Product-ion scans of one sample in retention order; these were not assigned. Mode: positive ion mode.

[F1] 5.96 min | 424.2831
392.2366 : 100
197.0740 : 75
196.0921 : 48
394.2333 : 48
214.1007 : 33
393.2396 : 24
199.0724 : 22
161.0968 : 18
216.0993 : 17
310.1596 : 15
143.0859 : 12
178.1214 : 10
198.0797 : 9
162.1055 : 9
133.1074 : 9
401.1717 : 9
200.0702 : 8
396.2474 : 7
337.2043 : 6
119.0319 : 6
224.9725 : 6
380.1863 : 6
183.9926 : 6
395.2323 : 6
406.2633 : 6
220.9409 : 6
165.9435 : 6
392.1468 : 6

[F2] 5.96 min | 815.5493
774.0426 : 100
557.1620 : 96
561.3640 : 94
600.2529 : 94
375.1980 : 90
288.1266 : 88
323.2693 : 88
229.1068 : 86
371.1648 : 86
446.2309 : 86
597.3996 : 86
133.0896 : 82
392.9983 : 82
411.1668 : 82
569.7821 : 82
753.3080 : 82
227.1264 : 80
686.0641 : 80
170.9585 : 76
243.0461 : 75
513.2841 : 75
219.1022 : 73
351.0005 : 73
468.1181 : 73
504.2141 : 73
544.8180 : 73
753.9499 : 73
570.2429 : 71

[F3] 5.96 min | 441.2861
438.7622 : 100
320.1862 : 71
183.1057 : 60
230.1313 : 60
439.7481 : 60
162.0906 : 59
199.0928 : 59
276.1523 : 57
215.0566 : 56
197.0694 : 55
205.0889 : 54
378.9768 : 54
218.0402 : 53
319.1976 : 52
430.2694 : 51
297.1840 : 49
308.9608 : 48
350.1361 : 48
133.0873 : 47
351.2018 : 46
390.1792 : 46
361.1602 : 45
372.9698 : 45
439.2392 : 44
252.0808 : 43
288.9242 : 43
348.0728 : 43
398.0952 : 42

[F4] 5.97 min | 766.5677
492.8837 : 100
289.9262 : 86
629.0347 : 81
418.8398 : 77
203.1830 : 75
635.3282 : 75
388.2518 : 73
419.2471 : 72
200.9598 : 69
347.1639 : 67
699.0604 : 67
475.1485 : 66
678.7301 : 66
681.8699 : 66
685.3607 : 66
700.0656 : 66
247.2111 : 64
685.3972 : 64
764.5229 : 64
291.2328 : 62
448.2296 : 62
533.3978 : 62
489.8640 : 59
631.0823 : 59
231.1382 : 58
446.5294 : 58
693.6261 : 58
735.5829 : 58

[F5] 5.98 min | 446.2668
446.2457 : 100

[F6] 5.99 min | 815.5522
811.5468 : 100
750.9727 : 98
629.8036 : 95
678.9584 : 93
768.1199 : 93
709.8604 : 87
541.9842 : 82
707.3339 : 82
371.1776 : 80
754.5211 : 80
777.5232 : 80
288.9209 : 78
557.3641 : 78
751.9217 : 78
458.2094 : 76
258.1061 : 75
362.9246 : 75
370.1573 : 75
235.0692 : 73
368.8925 : 73
785.5275 : 73
797.3215 : 71
528.9085 : 69
639.7947 : 69
229.0768 : 67
634.8320 : 67
703.4972 : 67
384.8406 : 65

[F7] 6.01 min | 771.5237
767.5412 : 100
226.9556 : 86
386.8496 : 86
518.1780 : 84
537.4726 : 83
321.0948 : 77
502.1388 : 77
392.1430 : 75
685.4234 : 75
651.2856 : 73
728.5147 : 73
386.9396 : 70
605.5148 : 69
769.4661 : 69
685.3672 : 67
220.9350 : 66
498.8959 : 66
741.5855 : 66
408.3122 : 64
753.3301 : 64
301.1694 : 61
439.1560 : 59
205.1932 : 58
645.2924 : 58
718.4371 : 58
743.8196 : 58
149.0397 : 56
619.3760 : 56

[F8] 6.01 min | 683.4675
371.1723 : 100
246.1549 : 84
271.1592 : 79
257.1385 : 75
672.1526 : 75
535.5600 : 73
332.1775 : 72
357.1671 : 72
681.5324 : 72
680.7880 : 70
393.2194 : 69
619.2274 : 69
622.2961 : 69
681.4130 : 69
237.1084 : 66
680.4774 : 64
272.1168 : 63
259.1109 : 61
627.2651 : 61
197.0779 : 60
256.9662 : 60
432.7581 : 60
680.7016 : 60
672.2249 : 58
218.0756 : 55
353.2557 : 55
601.3211 : 55
648.1260 : 55

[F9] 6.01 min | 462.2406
357.7426 : 100
141.0535 : 84
383.1685 : 82
268.2151 : 73
209.0302 : 72
269.1381 : 69
330.0522 : 67
396.0891 : 67
155.0183 : 66
399.1362 : 66
319.2044 : 64
329.0697 : 64
207.0157 : 63
219.0787 : 63
149.0252 : 60
364.1842 : 60
101.0607 : 58
121.0704 : 57
161.1118 : 57
343.2196 : 57
365.1303 : 57
203.1689 : 54
241.1082 : 54
159.0801 : 52
193.1010 : 52
259.9507 : 52

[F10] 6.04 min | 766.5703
177.1172 : 100
247.2043 : 80
309.1884 : 76
136.0673 : 63
133.0890 : 62
361.1931 : 58
410.2558 : 57
158.9654 : 56
430.9101 : 52
508.2661 : 52
343.2566 : 51
132.9887 : 49
480.8738 : 49
207.1360 : 47
760.9023 : 47
319.0872 : 46
376.8806 : 46
762.5094 : 46
382.2418 : 45
531.4470 : 45
315.9070 : 44
397.2385 : 44
433.0399 : 44
646.7441 : 44
704.9180 : 44
291.2357 : 43
578.2346 : 43
301.1765 : 42

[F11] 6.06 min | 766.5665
158.9648 : 100
247.2060 : 72
749.5110 : 72
211.0403 : 65
335.1398 : 65
338.0382 : 65
135.0572 : 64
362.9230 : 63
196.9076 : 60
226.9556 : 60
335.2272 : 60
763.2368 : 60
251.1279 : 59
508.2257 : 59
229.1974 : 56
288.9272 : 54
492.8990 : 54
687.4882 : 54
541.0770 : 53
447.2532 : 52
550.3593 : 52
291.2323 : 51
377.1627 : 51
718.9763 : 51
159.1154 : 49
179.0815 : 49
220.9440 : 49
249.2302 : 49

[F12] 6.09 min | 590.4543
573.4065 : 100
292.2518 : 67
230.1020 : 55
131.0842 : 54
301.1454 : 54
511.1529 : 53
211.1328 : 52
347.1643 : 51
418.8321 : 51
292.1090 : 49
482.2929 : 49
175.1150 : 47
434.2083 : 46
436.7287 : 45
522.1490 : 45
537.3253 : 44
133.0805 : 43
149.0957 : 43
354.0305 : 43
506.7331 : 42
401.8122 : 41
273.9647 : 40
293.0994 : 40
371.2085 : 40
557.3646 : 40
587.3274 : 40
574.4019 : 31
588.4082 : 30

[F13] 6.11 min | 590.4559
573.3971 : 100
447.2462 : 96
178.0497 : 77
494.2161 : 76
524.2945 : 72
178.1294 : 68
133.0885 : 63
482.6992 : 63
287.1447 : 62
317.9685 : 62
380.2951 : 60
171.1095 : 58
502.9507 : 58
229.0738 : 55
479.1429 : 55
392.2297 : 54
509.2719 : 53
588.3739 : 51
185.0816 : 50
331.1701 : 50
469.2382 : 50
171.0626 : 49
195.0302 : 49
297.1121 : 49
277.1751 : 47
292.9120 : 47
254.8940 : 46
351.1945 : 46

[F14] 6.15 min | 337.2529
149.0946 : 100
235.1311 : 70
319.2265 : 50
194.1286 : 40
223.1334 : 34
335.1316 : 18
320.2283 : 16
292.2349 : 14
249.1862 : 12
249.1444 : 12
263.1678 : 11
291.1305 : 10
147.1246 : 10
279.2350 : 10
148.0907 : 8
127.1032 : 8
277.2117 : 8
165.0887 : 8
179.1055 : 8
211.1333 : 8
262.2207 : 8
279.0966 : 8
190.2308 : 7
259.2900 : 7
161.1327 : 7
195.1442 : 7
236.1384 : 7
303.0961 : 7

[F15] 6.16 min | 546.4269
530.3787 : 100
529.3712 : 97
403.2349 : 81
300.7520 : 63
362.7051 : 58
292.2451 : 55
418.1646 : 52
303.1480 : 51
514.2092 : 51
214.1212 : 50
255.1357 : 50
391.7247 : 50
274.1064 : 50
177.1073 : 49
271.1660 : 49
259.0758 : 48
503.5179 : 44
492.8152 : 43
543.2360 : 43
133.1058 : 41
317.1177 : 41
325.9156 : 40
489.2130 : 40
91.0561 : 39
384.0217 : 39
235.1396 : 36
121.0617 : 35
449.7057 : 35

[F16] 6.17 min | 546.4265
529.3749 : 100
403.2425 : 56
133.0875 : 40
415.4674 : 36
241.0961 : 32
335.2036 : 29
247.2070 : 29
508.1454 : 28
404.2372 : 27
315.1827 : 26
359.2500 : 26
123.1152 : 25
235.1336 : 25
351.1661 : 24
531.3786 : 24
156.0756 : 24
218.0729 : 24
227.1268 : 24
385.1730 : 24
287.1451 : 23
183.1437 : 23
186.0896 : 23
199.0996 : 23
413.2762 : 23
450.3433 : 23
139.0803 : 22
171.1201 : 22
277.0793 : 22

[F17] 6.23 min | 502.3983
359.2036 : 100
486.3542 : 76
421.2163 : 46
485.3494 : 44
306.1798 : 38
434.2413 : 37
159.0199 : 36
215.0963 : 35
165.1321 : 35
335.2563 : 34
177.1111 : 31
257.1290 : 31
324.1792 : 31
155.0728 : 31
332.8851 : 31
424.3759 : 30
133.0861 : 29
177.1297 : 29
381.1828 : 29
122.0686 : 29
260.2171 : 28
499.3127 : 28
271.1573 : 26
272.1825 : 26
500.4283 : 26
105.0723 : 25
171.0653 : 25
165.0758 : 24

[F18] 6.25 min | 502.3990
485.3453 : 100
486.3477 : 75
359.2067 : 75
421.2171 : 56
360.2189 : 39
165.0937 : 30
335.2708 : 30
335.1943 : 28
381.1888 : 28
413.8463 : 27
455.1693 : 27
247.2103 : 27
207.1388 : 26
235.1395 : 26
192.1013 : 25
171.0660 : 24
400.1028 : 24
500.5261 : 24
325.1185 : 23
256.1758 : 23
337.1643 : 23
423.2044 : 23
221.0652 : 22
107.0477 : 22
297.7847 : 22
482.9352 : 21
291.2253 : 21
356.1675 : 21

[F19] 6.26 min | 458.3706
315.1839 : 100
199.1054 : 98
121.0704 : 91
298.8672 : 83
393.9418 : 83
412.3540 : 83
316.1722 : 80
317.6563 : 80
237.9303 : 77
449.1866 : 75
418.2863 : 73
389.0364 : 72
432.2530 : 72
424.7735 : 69
456.2634 : 69
227.0815 : 64
247.2018 : 62
342.9101 : 62
431.7364 : 62
188.1043 : 61
413.2037 : 61
177.1005 : 58
301.2109 : 58
441.3902 : 58
198.8696 : 56
354.2026 : 55
371.1584 : 55
441.3162 : 52

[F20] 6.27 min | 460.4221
377.1956 : 100
171.0649 : 56
441.3228 : 56
337.1613 : 40
215.0895 : 34
315.1819 : 32
156.0754 : 24
199.0938 : 22
127.0419 : 20
128.0493 : 19
208.9901 : 19
186.0887 : 18
236.1486 : 18
409.0275 : 18
271.1626 : 17
140.0910 : 17
422.0224 : 16
144.0993 : 16
136.9228 : 16
191.1649 : 16
218.0787 : 15
243.1238 : 15
441.3814 : 15
453.1510 : 15
139.0778 : 15
155.0705 : 15
181.0037 : 15
219.0976 : 15

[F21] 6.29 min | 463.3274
460.4006 : 100
461.4032 : 76
337.1630 : 18
377.1957 : 15
156.0748 : 9
378.1963 : 9
219.0995 : 9
171.0672 : 8
186.0886 : 7
199.0948 : 6
391.2266 : 5
460.4634 : 5

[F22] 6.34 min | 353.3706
227.1295 : 100
309.3288 : 76
309.3057 : 40
156.0803 : 37
127.0133 : 37
351.7090 : 36
165.0897 : 34
179.9396 : 34
305.0629 : 34
166.0050 : 32
155.1247 : 32
256.9724 : 32
257.1096 : 32
180.1158 : 31
270.9199 : 31
311.0978 : 30
268.8703 : 29
166.0921 : 28
220.9424 : 28
234.0939 : 27
105.0722 : 27
198.9621 : 27
232.9385 : 26
275.1579 : 25
309.2160 : 25
334.8881 : 25

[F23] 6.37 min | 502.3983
485.3490 : 100
291.2318 : 85
486.3485 : 65
381.1799 : 60
216.9192 : 58
179.9182 : 57
359.2018 : 52
360.2023 : 51
206.1689 : 49
229.0886 : 48
299.0527 : 47
374.9936 : 47
397.1706 : 47
455.3089 : 47
254.2017 : 46
485.2813 : 46
461.1996 : 45
300.9171 : 43
250.9541 : 42
433.1966 : 42
426.8562 : 41
177.1109 : 39
191.0381 : 39
191.1041 : 39
201.1318 : 38
456.2604 : 37
474.2335 : 37
499.2177 : 37

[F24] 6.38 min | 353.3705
227.1284 : 100
165.0945 : 64
306.2494 : 53
251.1593 : 46
239.0641 : 44
308.0732 : 42
261.1101 : 41
298.1762 : 36
295.2014 : 35
335.2075 : 35
313.1932 : 33
219.1759 : 32
277.1917 : 32
96.0907 : 31
182.0572 : 31
202.1718 : 31
330.1751 : 31
228.1292 : 30
323.1590 : 30
347.1604 : 29
351.2125 : 29
351.2527 : 29
350.1921 : 29
52.0794 : 28
247.0830 : 28
350.2294 : 28
127.1480 : 27

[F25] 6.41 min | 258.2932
240.1372 : 100
256.2673 : 82
152.0082 : 55
170.1998 : 55
217.0924 : 54
249.1484 : 54
214.9225 : 53
245.1695 : 53
128.9560 : 52
149.0349 : 52
121.0463 : 51
133.0759 : 50
225.2025 : 50
180.1534 : 46
123.1195 : 45
107.0847 : 44
151.1190 : 44
208.1969 : 44
189.0442 : 43
113.1413 : 40
218.0756 : 40
200.9684 : 39
227.1026 : 39
240.2634 : 39
177.0926 : 38
207.1846 : 38
136.1230 : 37
177.1641 : 37

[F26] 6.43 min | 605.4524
551.2745 : 100
349.1988 : 81
336.9307 : 78
174.9965 : 75
301.1433 : 75
332.2284 : 74
128.9538 : 71
158.9673 : 71
528.1254 : 69
392.2180 : 68
347.2569 : 64
508.0687 : 62
235.1304 : 61
505.1085 : 60
381.8178 : 58
497.2465 : 58
167.1042 : 56
404.9212 : 56
488.8389 : 56
560.6764 : 56
598.8113 : 56
491.2438 : 54
324.8962 : 53
555.2057 : 51
582.2703 : 51
307.2322 : 50
331.1196 : 50
312.1589 : 49

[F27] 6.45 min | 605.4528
485.0714 : 100
435.2162 : 93
332.2199 : 88
226.9516 : 83
371.4230 : 82
495.3270 : 80
174.9359 : 75
323.2556 : 73
525.0490 : 73
400.8792 : 72
229.0787 : 70
324.2580 : 68
561.8358 : 68
311.1998 : 67
419.1902 : 65
494.8577 : 63
586.3293 : 63
602.4073 : 63
331.2295 : 62
346.8898 : 62
422.7788 : 60
457.2560 : 60
558.8222 : 60
198.9678 : 58

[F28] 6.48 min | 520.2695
517.3765 : 100
498.4880 : 81
162.0680 : 75
517.3125 : 75
518.3807 : 68
418.0954 : 67
276.9368 : 66
326.2893 : 64
486.4356 : 61
307.2114 : 60
436.1734 : 60
323.0555 : 58
513.3297 : 58
415.1874 : 56
469.2428 : 56
515.9568 : 56
144.0134 : 54
150.0716 : 53
453.2951 : 53
104.1078 : 52
145.0659 : 52
165.0273 : 52
207.1475 : 52
257.0844 : 52
385.1772 : 52
390.8401 : 52
402.1913 : 51
323.1968 : 49

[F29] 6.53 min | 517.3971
385.1786 : 100
434.2164 : 69
323.2699 : 68
330.1318 : 68
421.7934 : 65
187.0986 : 62
217.0425 : 60
430.1338 : 60
433.1681 : 60
363.2015 : 56
374.2199 : 56
383.1836 : 56
284.1216 : 54
294.0675 : 53
489.1203 : 53
332.1413 : 51
428.8885 : 51
271.1560 : 50
303.2553 : 50
395.1394 : 50
468.2260 : 50
481.1835 : 50
483.3552 : 50
259.9861 : 47
431.8522 : 47
451.1708 : 46
286.3125 : 45
288.9210 : 45

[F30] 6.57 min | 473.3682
217.0484 : 100
242.1041 : 87
162.0173 : 81
264.9114 : 80
333.2010 : 77
431.4471 : 77
429.1770 : 75
464.5392 : 75
383.1681 : 73
230.0808 : 72
456.9710 : 70
465.2299 : 70
470.2928 : 70
282.9189 : 69
470.7783 : 69
471.2632 : 69
146.8423 : 67
458.3416 : 66
367.9188 : 62
407.2628 : 62
461.8542 : 62
433.7564 : 61
183.9792 : 58
365.1874 : 58
471.2144 : 58
261.1263 : 56
369.1335 : 56
287.1284 : 52

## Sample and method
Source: Cyanobacteria
Acquired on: maXis
Preparation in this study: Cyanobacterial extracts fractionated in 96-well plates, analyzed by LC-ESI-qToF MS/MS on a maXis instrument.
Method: LC-ESI-qToF MS/MS, maXis
Title: Cyanobacteria
